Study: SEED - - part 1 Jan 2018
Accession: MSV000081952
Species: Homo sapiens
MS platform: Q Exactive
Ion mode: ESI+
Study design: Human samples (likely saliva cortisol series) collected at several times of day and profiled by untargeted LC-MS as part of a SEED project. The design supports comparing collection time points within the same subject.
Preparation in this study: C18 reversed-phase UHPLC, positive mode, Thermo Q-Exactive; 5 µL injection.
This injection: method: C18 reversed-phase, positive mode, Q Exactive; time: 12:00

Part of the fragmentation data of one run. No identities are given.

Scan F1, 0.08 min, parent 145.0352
56.9652 Th / 4
84.9598 Th / 100
97.0076 Th / 7
99.0441 Th / 3
102.9702 Th / 28
120.9807 Th / 16
121.9661 Th / 7
122.0192 Th / 76
134.0123 Th / 2
138.9912 Th / 2

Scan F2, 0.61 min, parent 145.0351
56.9653 Th / 5
84.9598 Th / 100
85.0285 Th / 3
86.0966 Th / 3
97.0076 Th / 9
99.0441 Th / 4
102.9703 Th / 25
120.9808 Th / 17
121.9665 Th / 5
122.0192 Th / 97

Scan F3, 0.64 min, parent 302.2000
81.0701 Th / 9
102.0913 Th / 100
123.1164 Th / 37
155.9991 Th / 5

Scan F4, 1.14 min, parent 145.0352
56.9652 Th / 5
84.9598 Th / 100
85.9632 Th / 2
97.0075 Th / 7
99.0439 Th / 2
102.9702 Th / 27
120.9809 Th / 16
121.9661 Th / 4
122.0192 Th / 79
138.9910 Th / 3

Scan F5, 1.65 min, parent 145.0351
56.9653 Th / 4
84.9598 Th / 100
85.9632 Th / 2
97.0076 Th / 7
102.9702 Th / 26
120.9808 Th / 18
121.9662 Th / 5
122.0192 Th / 79
134.0122 Th / 2
138.9916 Th / 2

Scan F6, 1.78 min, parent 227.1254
91.0910 Th / 3
128.9503 Th / 4
146.9608 Th / 5
163.9400 Th / 19
181.9512 Th / 6
185.9281 Th / 4
186.9569 Th / 3
203.9381 Th / 13
208.9434 Th / 4
227.1256 Th / 100

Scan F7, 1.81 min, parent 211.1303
53.8926 Th / 6
72.9962 Th / 5
82.0262 Th / 7
105.0335 Th / 51
146.9181 Th / 7
149.0596 Th / 100
205.9279 Th / 8
211.1292 Th / 23

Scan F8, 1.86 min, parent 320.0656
59.0905 Th / 4
82.9369 Th / 4
84.9598 Th / 100
102.9704 Th / 22
297.0502 Th / 44
315.0605 Th / 19

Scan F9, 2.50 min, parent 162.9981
80.9453 Th / 14
84.9598 Th / 43
98.9553 Th / 5
102.9702 Th / 13
105.0335 Th / 15
116.9661 Th / 56
120.9806 Th / 8
139.9821 Th / 100
140.0298 Th / 33
140.9822 Th / 5

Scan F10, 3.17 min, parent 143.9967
56.9653 Th / 10
79.0180 Th / 48
84.9598 Th / 100
88.0232 Th / 36
97.0077 Th / 6
102.9702 Th / 29
120.0236 Th / 9
120.9808 Th / 17
121.9660 Th / 6
122.0192 Th / 42

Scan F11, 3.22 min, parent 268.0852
66.9537 Th / 1
171.0325 Th / 3
189.0431 Th / 7
199.1605 Th / 2
209.0487 Th / 4
227.0589 Th / 42
245.0694 Th / 100
263.0799 Th / 46

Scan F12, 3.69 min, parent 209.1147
84.9597 Th / 100
102.9704 Th / 21
102.9764 Th / 4
120.9807 Th / 14
125.9862 Th / 6
143.9966 Th / 33
149.0595 Th / 13
157.9933 Th / 4
167.9777 Th / 4
209.1152 Th / 10

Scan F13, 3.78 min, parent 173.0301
90.9032 Th / 3
99.0032 Th / 12
107.9505 Th / 3
122.0192 Th / 66
125.9608 Th / 5
130.9666 Th / 7
132.0035 Th / 15
148.9771 Th / 18
149.9407 Th / 9
150.0143 Th / 100

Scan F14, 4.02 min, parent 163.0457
80.9452 Th / 11
84.9598 Th / 47
100.0242 Th / 4
102.9703 Th / 15
105.0334 Th / 34
116.9662 Th / 37
120.9807 Th / 8
139.9820 Th / 80
140.0297 Th / 100
163.0459 Th / 51

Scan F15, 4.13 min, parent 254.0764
94.1124 Th / 2
122.0194 Th / 4
133.0647 Th / 69
225.0439 Th / 4
231.0607 Th / 49
236.0668 Th / 8
243.0539 Th / 2
254.0768 Th / 100

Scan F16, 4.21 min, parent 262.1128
52.0410 Th / 9
90.9765 Th / 61
262.1125 Th / 100

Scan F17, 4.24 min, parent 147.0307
64.9277 Th / 10
84.9597 Th / 14
88.9524 Th / 5
97.0076 Th / 9
102.9704 Th / 4
122.0189 Th / 20
123.9643 Th / 62
124.0149 Th / 100
142.0255 Th / 19
147.0310 Th / 4

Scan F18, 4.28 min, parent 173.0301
90.9032 Th / 4
99.0033 Th / 12
122.0192 Th / 62
125.9614 Th / 4
130.9661 Th / 6
132.0036 Th / 15
148.9772 Th / 13
149.9406 Th / 9
150.0142 Th / 100
173.0302 Th / 3

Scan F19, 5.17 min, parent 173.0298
90.9032 Th / 11
99.0032 Th / 9
122.0192 Th / 60
125.9615 Th / 4
130.9664 Th / 6
131.9297 Th / 8
132.0036 Th / 14
148.9770 Th / 14
149.9404 Th / 34
150.0142 Th / 100

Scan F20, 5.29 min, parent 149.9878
67.9351 Th / 60
87.0040 Th / 100
105.0334 Th / 45
113.9639 Th / 33
122.0193 Th / 79
126.9720 Th / 45
128.0191 Th / 26
131.9743 Th / 24
140.9508 Th / 35
144.9821 Th / 35

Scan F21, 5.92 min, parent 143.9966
56.9652 Th / 15
62.9295 Th / 5
70.0128 Th / 10
79.0180 Th / 100
84.9597 Th / 18
88.0231 Th / 73
97.0284 Th / 4
102.9702 Th / 5
121.9661 Th / 36
122.0192 Th / 9

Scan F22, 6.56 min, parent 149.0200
67.9352 Th / 25
105.0335 Th / 54
110.0842 Th / 5
121.0284 Th / 18
122.0191 Th / 5
126.9718 Th / 31
140.9511 Th / 13
144.9825 Th / 19
146.9747 Th / 8
149.0233 Th / 100

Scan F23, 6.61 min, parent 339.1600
116.9719 Th / 53
173.0107 Th / 36
174.9902 Th / 57
177.0056 Th / 33
189.0055 Th / 47
227.0832 Th / 53
275.1155 Th / 38
283.1454 Th / 100
293.1250 Th / 70
316.1418 Th / 46

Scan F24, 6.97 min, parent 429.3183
228.8189 Th / 3
286.1470 Th / 2
311.2936 Th / 17
429.3181 Th / 100

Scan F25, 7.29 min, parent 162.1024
72.9374 Th / 10
90.9476 Th / 10
100.0243 Th / 29
105.0334 Th / 100
113.9636 Th / 52
118.0348 Th / 10
131.9743 Th / 37
139.9821 Th / 10
140.0296 Th / 14
162.1026 Th / 65

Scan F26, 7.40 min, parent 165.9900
83.0605 Th / 4
84.9598 Th / 100
102.9702 Th / 30
115.9643 Th / 4
120.9808 Th / 16
124.0869 Th / 16
125.0822 Th / 4
125.9862 Th / 3
142.9670 Th / 7
143.9970 Th / 9

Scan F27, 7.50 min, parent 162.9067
59.9728 Th / 6
78.9376 Th / 6
105.0335 Th / 100
113.9637 Th / 13
116.9717 Th / 10
117.9799 Th / 11
121.9566 Th / 7
131.9740 Th / 10

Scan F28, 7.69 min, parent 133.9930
89.0019 Th / 33
90.0007 Th / 100
91.0005 Th / 32
98.0072 Th / 29
99.0059 Th / 83
100.0057 Th / 28
101.0111 Th / 17
108.0112 Th / 7
117.9594 Th / 11
119.9570 Th / 24

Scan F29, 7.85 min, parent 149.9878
67.9352 Th / 100
87.0040 Th / 57
105.0334 Th / 21
109.0759 Th / 15
110.0839 Th / 17
113.9636 Th / 18
126.9719 Th / 90
140.9511 Th / 55
144.9825 Th / 71
146.9745 Th / 15

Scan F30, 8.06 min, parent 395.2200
116.9720 Th / 46
158.9949 Th / 33
173.0109 Th / 54
174.9899 Th / 70
177.0059 Th / 50
189.0053 Th / 86
203.0208 Th / 29
313.1671 Th / 31
331.1778 Th / 100
349.1883 Th / 75
